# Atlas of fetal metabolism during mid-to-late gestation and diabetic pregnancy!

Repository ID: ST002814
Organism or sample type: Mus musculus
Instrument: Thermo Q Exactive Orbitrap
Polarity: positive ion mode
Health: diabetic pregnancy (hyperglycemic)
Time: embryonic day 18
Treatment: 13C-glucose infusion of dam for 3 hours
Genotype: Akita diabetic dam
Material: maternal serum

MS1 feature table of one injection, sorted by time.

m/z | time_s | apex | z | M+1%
256.2624 | 1381 | 4.7e4 | - | -
295.2368 | 1381 | 2.9e4 | - | -
315.1569 | 1381 | 2.9e4 | - | -
272.2573 | 1381 | 2.4e4 | - | -
332.2780 | 1381 | 1.9e4 | - | -
222.1481 | 1381 | 1.6e4 | - | -
244.2260 | 1381 | 1.5e4 | - | -
423.2471 | 1381 | 1.5e4 | - | -
330.2160 | 1381 | 1.3e4 | - | -
212.0523 | 1381 | 1.3e4 | - | -
262.2367 | 1381 | 1.3e4 | - | -
261.1585 | 1381 | 1.2e4 | - | -
316.2832 | 1381 | 1.1e4 | - | -
541.0412 | 1381 | 1.1e4 | - | -
267.2053 | 1381 | 1.1e4 | - | -
313.1889 | 1381 | 1.0e4 | - | -
234.1845 | 1381 | 1.0e4 | - | -
249.1845 | 1381 | 1.0e4 | - | -
293.2210 | 1381 | 9.9e3 | - | -
350.3249 | 1381 | 9.8e3 | - | -
174.1484 | 1381 | 9.4e3 | - | -
280.9826 | 1381 | 8.8e3 | - | -
177.1268 | 1381 | 8.1e3 | - | -
268.1894 | 1381 | 7.3e3 | - | -
294.2050 | 1381 | 7.1e3 | - | -
222.1842 | 1381 | 6.6e3 | - | -
321.9121 | 1381 | 6.2e3 | - | -
228.1950 | 1385 | 1.5e5 | 1 | 14
237.1952 | 1385 | 1.2e5 | 1 | 15
249.1951 | 1385 | 6.6e4 | 1 | 19
212.0135 | 1385 | 5.3e4 | - | -
238.1792 | 1385 | 5.0e4 | - | -
250.1792 | 1385 | 4.8e4 | - | -
117.0698 | 1385 | 4.6e4 | - | -
220.1323 | 1385 | 4.3e4 | - | -
415.2096 | 1385 | 4.3e4 | 1 | 25
296.2571 | 1385 | 3.9e4 | 1 | 18
224.2000 | 1385 | 3.4e4 | - | -
338.3401 | 1385 | 2.7e4 | - | -
210.1848 | 1385 | 2.2e4 | - | -
200.2003 | 1385 | 2.2e4 | - | -
172.1690 | 1385 | 2.1e4 | - | -
288.2520 | 1385 | 2.1e4 | - | -
313.9819 | 1385 | 2.0e4 | - | -
406.2207 | 1385 | 1.9e4 | - | -
310.2361 | 1385 | 1.7e4 | - | -
318.2989 | 1385 | 1.7e4 | - | -
220.1687 | 1385 | 1.7e4 | - | -
225.1952 | 1385 | 1.7e4 | - | -
370.2319 | 1385 | 1.5e4 | - | -
215.0153 | 1385 | 1.5e4 | - | -
212.0711 | 1385 | 1.4e4 | - | -
315.2516 | 1385 | 1.4e4 | - | -
181.1328 | 1385 | 1.4e4 | - | -
524.3686 | 1385 | 1.1e4 | - | -
306.2988 | 1385 | 1.1e4 | - | -
162.1119 | 1385 | 1.1e4 | - | -
300.2883 | 1385 | 1.1e4 | - | -
214.2159 | 1385 | 1.1e4 | - | -
161.0955 | 1385 | 1.0e4 | - | -
212.1109 | 1385 | 1.0e4 | - | -
496.3376 | 1385 | 9.5e3 | - | -
246.1954 | 1385 | 9.3e3 | - | -
194.1533 | 1385 | 9.0e3 | - | -
162.0908 | 1385 | 8.9e3 | - | -
154.1221 | 1385 | 8.6e3 | - | -
236.2001 | 1385 | 7.6e3 | - | -
286.2728 | 1385 | 7.3e3 | - | -
150.0908 | 1385 | 6.8e3 | - | -
188.1640 | 1385 | 6.4e3 | - | -
226.0967 | 1385 | 6.4e3 | - | -
400.8858 | 1388 | 2.3e4 | - | -
212.1141 | 1388 | 1.4e4 | - | -
214.1794 | 1388 | 1.3e4 | - | -
433.3545 | 1388 | 1.3e4 | - | -
230.1168 | 1388 | 8.1e3 | - | -
242.2465 | 1388 | 7.6e3 | - | -
316.1866 | 1388 | 7.4e3 | - | -
171.0877 | 1388 | 7.4e3 | - | -
287.2205 | 1388 | 6.5e3 | - | -
218.2106 | 1391 | 3.5e4 | - | -
616.1736 | 1391 | 1.8e4 | 1 | 37
445.1629 | 1391 | 1.1e4 | - | -
681.9914 | 1391 | 1.0e4 | - | -
744.5814 | 1391 | 8.8e3 | - | -
223.1797 | 1391 | 8.7e3 | - | -
274.2728 | 1395 | 2.0e5 | 1 | 17
246.2417 | 1395 | 1.1e5 | 1 | 15
169.1330 | 1395 | 5.0e4 | - | -
202.1220 | 1395 | 3.8e4 | - | -
212.1772 | 1395 | 3.8e4 | - | -
226.1584 | 1395 | 1.2e4 | - | -
181.1693 | 1395 | 1.1e4 | - | -
195.1850 | 1395 | 1.0e4 | - | -
245.2003 | 1395 | 6.9e3 | - | -
171.1198 | 1395 | 6.1e3 | - | -
184.1689 | 1398 | 1.4e4 | - | -
144.0803 | 1398 | 9.9e3 | - | -
614.5688 | 1398 | 9.2e3 | - | -
179.1171 | 1398 | 8.0e3 | - | -
168.1377 | 1398 | 7.8e3 | - | -
313.3197 | 1398 | 6.7e3 | - | -
122.0598 | 1402 | 5.4e4 | - | -
136.1116 | 1402 | 7.2e3 | - | -
315.0783 | 1405 | 3.8e4 | - | -
212.0099 | 1405 | 2.1e4 | - | -
138.0657 | 1405 | 1.5e4 | - | -
293.0963 | 1405 | 9.6e3 | - | -
147.0548 | 1405 | 6.4e3 | - | -
642.5998 | 1405 | 4.9e3 | - | -
85.0511 | 1405 | 3.8e3 | - | -
147.0759 | 1416 | 1.8e4 | - | -
200.9673 | 1416 | 4.8e3 | - | -
214.2519 | 1419 | 1.7e4 | - | -
219.1483 | 1419 | 9.7e3 | - | -
270.3140 | 1419 | 7.3e3 | - | -
298.3453 | 1419 | 6.0e3 | - | -
500.8873 | 1419 | 4.2e3 | - | -
241.1435 | 1419 | 3.3e3 | - | -
242.2830 | 1423 | 1.9e4 | 1 | 16
347.0151 | 1423 | 7.8e3 | - | -
145.9849 | 1423 | 4.1e3 | - | -
213.1950 | 1423 | 4.0e3 | - | -
239.2364 | 1423 | 3.5e3 | - | -
193.1427 | 1430 | 4.2e3 | - | -
180.9809 | 1430 | 3.7e3 | - | -
518.8981 | 1430 | 3.7e3 | - | -
346.0186 | 1434 | 8.1e3 | - | -
212.1144 | 1434 | 5.2e3 | - | -
346.0076 | 1445 | 7.7e3 | - | -
194.9965 | 1445 | 5.7e3 | - | -
157.1330 | 1445 | 4.3e3 | - | -
370.1843 | 1445 | 3.6e3 | - | -
258.2051 | 1448 | 3.2e3 | - | -
244.2623 | 1452 | 3.7e3 | - | -
230.1167 | 1452 | 3.5e3 | - | -
361.2101 | 1452 | 3.1e3 | - | -
262.9421 | 1455 | 4.1e3 | - | -
91.0545 | 1455 | 4.0e3 | - | -
285.1792 | 1455 | 4.0e3 | - | -
168.0957 | 1455 | 3.8e3 | - | -
408.3663 | 1455 | 3.8e3 | - | -
200.2364 | 1455 | 3.6e3 | - | -
366.2088 | 1455 | 3.6e3 | - | -
228.2675 | 1455 | 3.1e3 | - | -
212.1784 | 1459 | 1.7e4 | - | -
444.8919 | 1459 | 4.0e3 | - | -
164.1064 | 1459 | 3.1e3 | - | -
134.0443 | 1466 | 3.9e3 | - | -
222.1480 | 1470 | 3.3e3 | - | -
495.9322 | 1477 | 4.5e3 | - | -
208.1617 | 1477 | 3.6e3 | - | -
137.0705 | 1477 | 3.4e3 | - | -
294.1319 | 1477 | 3.2e3 | - | -
194.1536 | 1480 | 5.6e3 | - | -
258.2779 | 1480 | 4.9e3 | - | -
243.1943 | 1480 | 4.2e3 | - | -
139.0860 | 1480 | 3.5e3 | - | -
196.1324 | 1480 | 3.3e3 | - | -
155.1425 | 1480 | 3.2e3 | - | -
324.1425 | 1484 | 3.6e3 | - | -
388.3401 | 1484 | 3.4e3 | - | -
241.2152 | 1484 | 3.3e3 | - | -
186.1062 | 1487 | 3.1e3 | - | -
212.1155 | 1498 | 8.1e3 | - | -
137.0244 | 1501 | 4.7e3 | - | -
218.2107 | 1501 | 4.1e3 | - | -
225.1835 | 1501 | 3.7e3 | - | -
205.1076 | 1501 | 3.3e3 | - | -
344.0326 | 1505 | 3.8e3 | - | -
268.1529 | 1505 | 3.8e3 | - | -
205.1427 | 1505 | 3.4e3 | - | -
155.0809 | 1509 | 4.6e3 | - | -
468.3872 | 1509 | 3.6e3 | - | -
259.1890 | 1509 | 3.4e3 | - | -
209.0591 | 1512 | 3.4e3 | - | -
239.1279 | 1516 | 5.8e3 | - | -
167.0810 | 1516 | 5.1e3 | - | -
230.2468 | 1519 | 5.2e4 | 1 | 15
212.0103 | 1519 | 2.2e4 | - | -
327.0762 | 1519 | 4.9e3 | - | -
140.0701 | 1519 | 4.2e3 | - | -
319.1648 | 1519 | 3.7e3 | - | -
237.1845 | 1519 | 3.6e3 | - | -
304.2983 | 1523 | 9.9e3 | - | -
171.1193 | 1523 | 6.1e3 | - | -
226.1217 | 1523 | 3.8e3 | - | -
380.3350 | 1523 | 3.7e3 | - | -
219.1945 | 1526 | 4.4e3 | - | -
536.1627 | 1530 | 3.9e3 | - | -
208.1618 | 1530 | 3.8e3 | - | -
188.0911 | 1530 | 3.8e3 | - | -
212.1780 | 1533 | 2.7e4 | - | -
104.0987 | 1533 | 4.5e3 | - | -
239.2356 | 1533 | 4.3e3 | - | -
201.1477 | 1533 | 4.2e3 | - | -
138.0544 | 1533 | 3.9e3 | - | -
224.1275 | 1533 | 3.2e3 | - | -
143.0697 | 1537 | 4.5e3 | - | -
224.0906 | 1537 | 4.2e3 | - | -
192.1375 | 1537 | 3.9e3 | - | -
147.1011 | 1540 | 4.0e3 | - | -
242.2828 | 1540 | 4.0e3 | - | -
159.1486 | 1544 | 9.0e3 | - | -
230.1168 | 1544 | 4.0e3 | - | -
150.0756 | 1544 | 4.0e3 | - | -
452.3924 | 1544 | 3.9e3 | - | -
202.2157 | 1547 | 2.2e4 | - | -
409.2425 | 1547 | 6.2e3 | - | -
171.1198 | 1547 | 6.2e3 | - | -
212.1282 | 1551 | 2.6e4 | - | -
171.0528 | 1551 | 9.6e3 | - | -
212.1175 | 1551 | 8.1e3 | - | -
228.2675 | 1551 | 6.4e3 | - | -
460.0325 | 1551 | 4.7e3 | - | -
309.3246 | 1551 | 4.7e3 | - | -
265.1650 | 1551 | 4.1e3 | - | -
137.0704 | 1551 | 3.8e3 | - | -
171.1371 | 1555 | 2.3e4 | - | -
161.1166 | 1555 | 4.7e3 | - | -
257.2207 | 1555 | 4.4e3 | - | -
215.1380 | 1555 | 4.2e3 | - | -
152.0700 | 1555 | 4.0e3 | - | -
204.0857 | 1555 | 3.6e3 | - | -
194.1283 | 1555 | 3.6e3 | - | -
241.2153 | 1558 | 4.4e3 | - | -
239.2360 | 1562 | 5.3e3 | - | -
211.1431 | 1562 | 5.1e3 | - | -
424.3608 | 1562 | 4.4e3 | - | -
242.1739 | 1562 | 4.3e3 | - | -
245.2098 | 1562 | 4.2e3 | - | -
262.9422 | 1562 | 4.1e3 | - | -
299.2566 | 1565 | 4.7e3 | - | -
171.2080 | 1565 | 3.9e3 | - | -
280.1530 | 1565 | 3.8e3 | - | -
139.0748 | 1565 | 3.8e3 | - | -
212.0100 | 1569 | 2.7e4 | - | -
194.1535 | 1569 | 4.7e3 | - | -
214.2519 | 1572 | 5.0e3 | - | -
137.0244 | 1572 | 4.3e3 | - | -
153.0501 | 1572 | 3.9e3 | - | -
240.1346 | 1572 | 3.8e3 | - | -
200.2364 | 1576 | 6.4e3 | - | -
229.1257 | 1576 | 4.0e3 | - | -
155.0809 | 1579 | 5.1e3 | - | -
338.3401 | 1579 | 4.0e3 | - | -
213.1949 | 1583 | 6.4e3 | - | -
174.1846 | 1583 | 5.7e3 | - | -
186.2209 | 1586 | 3.4e4 | 1 | 16
158.1898 | 1586 | 3.3e4 | - | -
212.1780 | 1586 | 2.7e4 | - | -
212.0140 | 1586 | 2.7e4 | - | -
214.2158 | 1586 | 5.6e3 | - | -
380.3351 | 1586 | 3.8e3 | - | -
405.2203 | 1590 | 5.1e3 | - | -
247.2255 | 1590 | 4.6e3 | - | -
223.1680 | 1590 | 4.6e3 | - | -
104.0427 | 1590 | 4.1e3 | - | -
171.1043 | 1593 | 5.5e3 | - | -
152.0699 | 1593 | 4.0e3 | - | -
201.1476 | 1593 | 3.5e3 | - | -
155.1424 | 1593 | 3.4e3 | - | -
460.0323 | 1597 | 4.3e3 | - | -
212.1721 | 1600 | 1.1e4 | - | -
195.1373 | 1600 | 4.1e3 | - | -
327.0761 | 1604 | 4.9e3 | - | -
226.1216 | 1604 | 4.5e3 | - | -
245.2097 | 1604 | 4.3e3 | - | -
143.0698 | 1604 | 4.2e3 | - | -
343.2040 | 1604 | 3.9e3 | - | -
294.1321 | 1604 | 3.5e3 | - | -
468.3873 | 1607 | 4.2e3 | - | -
433.0400 | 1610 | 4.7e3 | - | -
321.9122 | 1610 | 4.4e3 | - | -
209.0593 | 1610 | 3.9e3 | - | -
138.0545 | 1610 | 3.8e3 | - | -
280.1530 | 1610 | 3.5e3 | - | -
119.0854 | 1614 | 4.5e3 | - | -
168.0957 | 1614 | 4.3e3 | - | -
226.1586 | 1617 | 4.7e3 | - | -
212.0636 | 1621 | 2.2e4 | - | -
287.2204 | 1621 | 4.4e3 | - | -
89.0712 | 1624 | 5.1e3 | - | -
306.2986 | 1628 | 3.7e3 | - | -
171.1197 | 1631 | 6.3e3 | - | -
324.1426 | 1638 | 3.8e3 | - | -
152.0699 | 1638 | 3.7e3 | - | -
170.1536 | 1642 | 4.1e3 | - | -
171.1235 | 1645 | 4.6e3 | - | -
216.2313 | 1645 | 4.2e3 | - | -
245.2098 | 1645 | 4.1e3 | - | -
170.0807 | 1645 | 3.6e3 | - | -
147.0547 | 1649 | 3.9e3 | - | -
212.1140 | 1652 | 8.5e3 | - | -
212.0729 | 1656 | 1.0e4 | - | -
117.0909 | 1656 | 3.5e3 | - | -
212.1757 | 1659 | 4.5e4 | - | -
215.1381 | 1659 | 4.0e3 | - | -
268.1530 | 1662 | 4.4e3 | - | -
421.1986 | 1662 | 4.1e3 | - | -
241.1436 | 1666 | 4.7e3 | - | -
